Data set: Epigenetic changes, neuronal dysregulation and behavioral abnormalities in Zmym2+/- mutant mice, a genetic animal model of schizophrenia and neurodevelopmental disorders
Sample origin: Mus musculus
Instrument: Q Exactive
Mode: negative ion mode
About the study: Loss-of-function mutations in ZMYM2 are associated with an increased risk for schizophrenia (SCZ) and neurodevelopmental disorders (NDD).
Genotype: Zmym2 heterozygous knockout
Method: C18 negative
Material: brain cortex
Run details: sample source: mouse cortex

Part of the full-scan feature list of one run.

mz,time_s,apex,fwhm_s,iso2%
122.976,330,7.5e5,1,-
140.986,331,7.5e5,11,-
146.962,332,3.8e5,1,-
122.976,332,8.2e5,2,-
146.962,333,3.4e5,3,-
103.920,333,5.1e5,2,-
150.970,333,2.8e5,49,-
122.976,334,8.0e5,2,-
98.956,334,7.1e5,3,-
78.959,334,3.6e5,39,-
122.976,336,7.7e5,3,-
129.976,336,4.7e5,69,-
103.920,336,5.6e5,1,-
146.962,336,3.9e5,3,-
112.986,337,1.1e6,12,-
88.988,337,7.9e5,10,-
140.986,337,7.2e5,3,-
98.956,337,6.9e5,3,-
122.976,340,8.1e5,3,-
146.962,340,3.9e5,2,-
146.962,341,3.4e5,3,-
98.956,343,6.5e5,2,-
122.976,344,7.8e5,3,-
98.956,345,6.6e5,1,-
146.962,346,3.4e5,3,-
112.986,346,1.1e6,13,-
103.920,346,5.6e5,2,-
146.962,347,3.5e5,1,-
122.976,348,8.1e5,2,-
140.986,348,7.2e5,5,-
156.996,348,2.9e5,1,-
146.962,349,3.5e5,8,-
187.097,349,2.8e5,61,-
122.976,349,7.7e5,2,-
88.988,349,7.1e5,11,-
103.920,349,5.1e5,6,-
109.004,352,5.1e5,4,-
140.986,352,7.1e5,7,-
103.920,353,4.8e5,2,-
98.956,356,6.8e5,5,-
88.988,357,7.1e5,3,-
103.920,357,5.5e5,3,-
78.959,358,3.5e5,56,-
122.976,358,8.4e5,5,-
87.925,358,6.0e5,36,-
112.986,359,1.1e6,7,-
98.956,359,7.2e5,4,-
109.004,359,6.0e5,8,-
103.920,359,5.2e5,3,-
146.962,359,3.9e5,4,-
140.986,359,6.9e5,6,-
88.988,360,7.2e5,5,-
103.920,361,4.9e5,2,-
249.022,361,3.6e5,51,-
122.976,363,8.1e5,2,-
88.988,363,6.8e5,2,-
122.976,364,8.0e5,2,-
140.986,364,6.9e5,2,-
103.920,364,4.8e5,2,-
287.044,365,8.8e5,9,-
122.976,366,7.7e5,1,-
146.962,366,3.2e5,1,-
88.988,366,6.5e5,2,-
103.920,366,4.6e5,1,-
98.956,367,7.4e5,2,-
103.920,368,4.7e5,3,-
112.986,369,1.1e6,10,-
122.976,369,8.4e5,5,-
87.925,369,5.7e5,3,-
146.962,369,3.6e5,4,-
88.988,369,6.8e5,3,-
98.956,369,7.3e5,12,-
109.004,370,6.2e5,2,-
129.976,370,5.0e5,37,-
89.024,370,1.1e6,7,-
140.986,370,6.6e5,4,-
89.024,372,1.0e6,2,-
122.976,373,8.4e5,3,-
87.925,373,5.3e5,2,-
88.988,373,7.3e5,4,-
89.024,374,1.2e6,2,-
201.113,374,2.6e5,12,-
103.920,374,4.5e5,1,-
109.004,374,6.5e5,3,-
146.962,376,3.3e5,1,-
87.925,377,5.3e5,7,-
117.019,377,4.3e5,77,-
146.962,377,3.8e5,3,-
89.024,377,1.1e6,2,-
109.004,377,7.1e5,1,-
103.920,377,4.8e5,4,-
122.976,377,8.9e5,5,-
122.976,379,8.4e5,2,-
140.986,381,6.1e5,2,-
103.920,381,5.0e5,3,-
146.962,381,3.4e5,3,-
112.986,382,1.2e6,16,-
122.976,382,8.6e5,2,-
109.004,382,7.3e5,4,-
88.988,382,6.8e5,3,-
140.986,382,6.6e5,1,-
87.925,382,5.7e5,7,-
103.920,382,4.7e5,3,-
140.986,384,6.4e5,2,-
88.988,384,5.9e5,1,-
103.920,385,4.8e5,2,-
146.962,385,3.5e5,3,-
89.024,386,1.1e6,38,-
122.976,387,9.1e5,4,-
109.004,387,7.5e5,3,-
112.986,387,1.1e6,1,-
112.986,389,1.1e6,5,-
98.956,389,6.7e5,2,-
103.920,389,4.9e5,3,-
109.004,389,7.5e5,2,-
129.976,389,5.1e5,22,-
146.962,389,3.7e5,4,-
87.925,390,5.6e5,3,-
146.962,391,3.5e5,2,-
122.976,393,8.9e5,4,-
98.956,393,6.9e5,1,-
146.962,393,3.4e5,2,-
146.962,396,3.5e5,3,-
109.004,398,8.0e5,3,-
98.956,398,6.6e5,6,-
122.976,398,8.1e5,2,-
140.986,399,6.8e5,5,-
146.962,399,3.6e5,3,-
117.019,399,4.1e5,20,-
112.986,399,1.1e6,13,-
140.986,400,6.2e5,2,-
88.988,401,5.9e5,2,-
146.962,401,3.4e5,3,-
87.925,402,5.5e5,11,-
109.004,403,8.0e5,2,-
122.976,404,8.8e5,4,-
109.004,404,8.7e5,2,-
98.956,405,7.0e5,2,-
88.988,405,6.8e5,3,-
140.986,405,6.4e5,3,-
146.962,405,3.4e5,2,-
150.970,405,2.9e5,183,-
140.986,406,6.5e5,2,-
122.976,407,8.3e5,2,-
109.004,407,8.3e5,4,-
146.962,407,3.6e5,3,-
87.925,407,5.6e5,9,-
103.920,407,4.6e5,4,-
122.976,408,8.7e5,1,-
88.988,409,6.2e5,7,-
112.986,410,1.2e6,14,-
98.956,410,6.5e5,3,-
140.986,410,6.3e5,2,-
109.004,410,9.5e5,3,-
122.976,410,9.2e5,6,-
103.920,410,4.8e5,9,-
146.962,410,3.9e5,3,-
96.969,412,2.7e5,4,-
109.004,413,8.1e5,2,-
109.004,415,9.6e5,2,-
98.956,415,6.5e5,6,-
87.925,415,5.5e5,5,-
117.019,415,4.1e5,24,-
122.976,415,9.7e5,1,-
140.986,415,6.9e5,2,-
146.962,415,3.9e5,5,-
255.072,415,3.6e5,10,-
98.956,416,5.4e5,2,-
88.988,417,5.7e5,4,-
122.976,418,9.2e5,2,-
109.004,418,9.4e5,3,-
87.925,418,5.2e5,3,-
109.004,420,1.0e6,2,-
138.971,420,4.3e5,236,-
122.976,421,1.0e6,6,-
140.986,421,6.9e5,2,-
87.925,421,5.7e5,5,-
109.004,422,9.9e5,2,-
98.956,422,5.9e5,1,-
146.962,422,3.6e5,3,-
140.986,423,6.8e5,2,-
98.956,423,6.4e5,4,-
88.988,423,5.9e5,7,-
103.920,423,4.4e5,6,-
109.004,424,1.0e6,3,-
146.962,424,3.6e5,2,-
87.925,425,5.3e5,4,-
88.988,427,5.7e5,2,-
140.986,427,6.1e5,3,-
88.988,429,5.7e5,2,-
103.920,430,4.6e5,6,-
109.004,430,1.2e6,6,-
78.959,430,3.2e5,124,-
174.956,431,2.1e6,291,-
122.976,431,9.8e5,3,-
140.986,431,6.7e5,3,-
88.988,431,6.1e5,2,-
87.925,431,5.6e5,5,-
146.962,431,4.3e5,10,-
215.129,431,3.4e5,33,-
